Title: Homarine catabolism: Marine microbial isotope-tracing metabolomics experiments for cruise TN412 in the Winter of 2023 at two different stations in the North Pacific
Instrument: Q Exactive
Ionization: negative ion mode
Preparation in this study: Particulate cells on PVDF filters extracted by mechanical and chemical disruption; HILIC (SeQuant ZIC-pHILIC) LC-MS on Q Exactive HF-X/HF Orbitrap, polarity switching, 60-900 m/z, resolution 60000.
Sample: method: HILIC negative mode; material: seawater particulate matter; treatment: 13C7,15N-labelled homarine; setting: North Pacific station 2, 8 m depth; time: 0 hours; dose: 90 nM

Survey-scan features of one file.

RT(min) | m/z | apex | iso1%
12.77 | 251.105 | 4.4e4 | -
12.78 | 181.014 | 8.1e4 | -
12.78 | 257.116 | 4.1e4 | -
12.78 | 134.059 | 4.0e4 | -
12.80 | 144.019 | 4.5e4 | -
12.81 | 119.024 | 2.3e5 | -
12.81 | 117.020 | 1.4e5 | -
12.81 | 339.025 | 1.0e5 | -
12.81 | 213.089 | 1.0e5 | -
12.81 | 61.027 | 9.2e4 | -
12.81 | 66.017 | 6.4e4 | -
12.81 | 219.088 | 5.3e4 | -
12.83 | 121.028 | 9.0e4 | -
12.83 | 135.970 | 4.4e4 | -
12.88 | 61.115 | 1.9e5 | -
12.89 | 88.039 | 9.4e4 | -
12.89 | 207.088 | 5.0e4 | -
12.94 | 109.003 | 5.8e4 | -
12.94 | 123.038 | 5.4e4 | -
12.94 | 215.094 | 4.6e4 | -
12.95 | 134.071 | 2.3e5 | -
12.95 | 117.020 | 1.5e5 | -
12.95 | 115.003 | 4.4e4 | -
12.95 | 139.062 | 4.0e4 | -
12.97 | 146.035 | 2.1e5 | -
12.97 | 139.050 | 1.7e5 | -
12.97 | 164.065 | 7.1e4 | -
12.97 | 164.057 | 6.2e4 | -
12.97 | 152.082 | 4.3e4 | -
12.98 | 112.003 | 4.5e4 | -
12.98 | 186.042 | 4.0e4 | -
13.01 | 182.057 | 4.7e4 | -
13.03 | 217.073 | 5.8e4 | -
13.03 | 64.005 | 5.6e4 | -
13.03 | 135.038 | 5.2e4 | -
13.04 | 121.028 | 8.9e4 | -
13.06 | 109.051 | 5.3e4 | -
13.07 | 213.074 | 9.1e4 | -
13.07 | 272.924 | 4.0e4 | -
13.09 | 149.962 | 5.8e4 | -
13.11 | 140.965 | 2.0e5 | -
13.11 | 117.020 | 1.3e5 | -
13.11 | 100.998 | 5.4e4 | -
13.11 | 151.039 | 5.1e4 | -
13.11 | 180.957 | 4.8e4 | -
13.11 | 112.985 | 4.1e4 | -
13.11 | 126.066 | 4.0e4 | -
13.12 | 133.984 | 2.1e5 | -
13.12 | 119.060 | 1.9e5 | -
13.12 | 149.082 | 5.9e4 | -
13.12 | 187.098 | 4.9e4 | -
13.14 | 169.051 | 1.2e5 | -
13.14 | 72.992 | 1.0e5 | -
13.14 | 151.070 | 6.7e4 | -
13.14 | 64.018 | 5.9e4 | -
13.14 | 103.029 | 5.8e4 | -
13.14 | 188.082 | 5.4e4 | -
13.14 | 269.116 | 4.9e4 | -
13.14 | 96.027 | 4.9e4 | -
13.14 | 68.024 | 4.8e4 | -
13.14 | 222.078 | 4.1e4 | -
13.15 | 198.956 | 6.6e4 | -
13.15 | 415.146 | 5.1e4 | -
13.15 | 188.954 | 4.7e4 | -
13.17 | 207.953 | 4.4e4 | -
13.18 | 125.035 | 2.7e5 | -
13.18 | 111.019 | 2.6e5 | -
13.18 | 84.019 | 2.1e5 | -
13.18 | 170.047 | 1.0e5 | -
13.18 | 157.123 | 8.9e4 | -
13.18 | 124.014 | 6.5e4 | -
13.18 | 115.050 | 6.4e4 | -
13.18 | 227.105 | 6.1e4 | -
13.18 | 168.041 | 5.3e4 | -
13.18 | 145.059 | 4.8e4 | -
13.18 | 139.062 | 4.6e4 | -
13.18 | 179.093 | 4.2e4 | -
13.20 | 76.003 | 1.9e5 | -
13.20 | 171.006 | 1.8e5 | -
13.20 | 107.037 | 1.3e5 | -
13.20 | 183.067 | 1.3e5 | -
13.20 | 115.014 | 9.9e4 | -
13.20 | 100.003 | 8.1e4 | -
13.20 | 93.045 | 8.1e4 | -
13.20 | 101.035 | 7.3e4 | -
13.20 | 164.065 | 6.9e4 | -
13.20 | 156.000 | 6.8e4 | -
13.20 | 123.067 | 6.7e4 | -
13.20 | 149.035 | 6.4e4 | -
13.20 | 167.057 | 6.0e4 | -
13.20 | 141.066 | 5.7e4 | -
13.20 | 99.055 | 5.7e4 | -
13.20 | 222.930 | 5.1e4 | -
13.20 | 215.068 | 4.8e4 | -
13.21 | 226.073 | 7.5e4 | -
13.21 | 80.011 | 5.1e4 | -
13.21 | 237.124 | 5.0e4 | -
13.21 | 251.105 | 4.6e4 | -
13.21 | 170.072 | 3.9e4 | -
13.23 | 85.028 | 9.5e4 | -
13.23 | 85.003 | 6.2e4 | -
13.23 | 80.000 | 6.1e4 | -
13.23 | 267.100 | 4.8e4 | -
13.23 | 93.020 | 4.8e4 | -
13.23 | 105.032 | 4.3e4 | -
13.24 | 150.959 | 6.2e4 | -
13.26 | 121.028 | 9.7e4 | -
13.27 | 244.084 | 5.7e4 | -
13.29 | 61.017 | 3.1e5 | -
13.29 | 73.028 | 2.1e5 | -
13.29 | 147.030 | 1.7e5 | -
13.29 | 61.036 | 8.4e4 | -
13.29 | 165.019 | 8.4e4 | -
13.29 | 144.019 | 8.3e4 | -
13.29 | 211.074 | 7.9e4 | -
13.29 | 131.060 | 6.2e4 | -
13.29 | 99.008 | 5.1e4 | -
13.31 | 182.047 | 6.3e4 | -
13.31 | 180.957 | 5.5e4 | -
13.32 | 176.065 | 6.1e4 | -
13.32 | 218.105 | 5.7e4 | -
13.32 | 80.024 | 5.3e4 | -
13.34 | 323.029 | 6.3e4 | -
13.35 | 213.089 | 1.2e5 | -
13.35 | 232.084 | 7.4e4 | -
13.35 | 165.041 | 6.4e4 | -
13.35 | 240.089 | 6.2e4 | -
13.35 | 187.081 | 4.9e4 | -
13.35 | 215.068 | 4.3e4 | -
13.37 | 190.974 | 2.6e5 | -
13.37 | 201.089 | 6.2e4 | -
13.37 | 231.100 | 4.9e4 | -
13.37 | 82.048 | 4.5e4 | -
13.37 | 61.009 | 4.3e4 | -
13.37 | 217.084 | 4.3e4 | -
13.37 | 188.954 | 4.2e4 | -
13.37 | 124.059 | 4.2e4 | -
13.38 | 132.029 | 5.4e4 | -
13.38 | 220.945 | 4.1e4 | -
13.38 | 176.094 | 4.0e4 | -
13.38 | 131.024 | 4.0e4 | -
13.40 | 134.981 | 2.5e5 | -
13.40 | 92.049 | 1.1e5 | -
13.40 | 214.081 | 1.0e5 | -
13.40 | 199.073 | 8.2e4 | -
13.40 | 242.105 | 6.0e4 | -
13.40 | 108.032 | 5.5e4 | -
13.40 | 192.089 | 5.3e4 | -
13.40 | 182.057 | 4.2e4 | -
13.46 | 80.011 | 4.3e4 | -
13.46 | 152.034 | 4.2e4 | -
13.47 | 185.083 | 1.7e5 | -
13.47 | 148.070 | 5.5e4 | -
13.47 | 145.059 | 3.9e4 | -
13.49 | 100.985 | 1.3e5 | -
13.49 | 172.976 | 1.2e5 | -
13.49 | 101.023 | 8.9e4 | -
13.52 | 104.024 | 2.0e5 | -
13.52 | 127.050 | 1.3e5 | -
13.52 | 84.027 | 1.3e5 | -
13.52 | 112.039 | 1.1e5 | -
13.52 | 200.057 | 9.7e4 | -
13.52 | 122.071 | 8.7e4 | -
13.52 | 154.061 | 8.4e4 | -
13.52 | 125.071 | 7.5e4 | -
13.52 | 207.088 | 7.2e4 | -
13.52 | 160.070 | 7.0e4 | -
13.52 | 107.060 | 6.9e4 | -
13.52 | 178.073 | 5.5e4 | -
13.52 | 163.070 | 5.0e4 | -
13.52 | 100.998 | 4.6e4 | -
13.52 | 246.100 | 4.1e4 | -
13.52 | 226.922 | 4.1e4 | -
13.54 | 98.024 | 3.3e5 | -
13.54 | 134.071 | 2.6e5 | -
13.54 | 152.046 | 2.1e5 | -
13.54 | 160.062 | 1.8e5 | -
13.54 | 113.035 | 1.8e5 | -
13.54 | 117.020 | 1.7e5 | -
13.54 | 94.040 | 9.8e4 | -
13.54 | 199.062 | 8.5e4 | -
13.54 | 116.034 | 7.1e4 | -
13.54 | 156.000 | 6.9e4 | -
13.54 | 220.084 | 5.0e4 | -
13.54 | 109.051 | 4.9e4 | -
13.54 | 134.059 | 4.5e4 | -
13.54 | 61.010 | 4.5e4 | -
13.55 | 100.039 | 1.5e5 | -
13.55 | 145.013 | 1.1e5 | -
13.55 | 135.038 | 6.5e4 | -
13.55 | 153.030 | 6.0e4 | -
13.55 | 189.041 | 5.2e4 | -
13.55 | 64.018 | 4.9e4 | -
13.57 | 208.950 | 6.4e4 | -
13.57 | 82.048 | 4.3e4 | -
13.58 | 174.974 | 3.9e4 | -
13.60 | 61.001 | 3.7e5 | -
13.60 | 121.028 | 7.9e4 | -
13.60 | 222.930 | 4.7e4 | -
13.61 | 160.051 | 2.9e5 | -
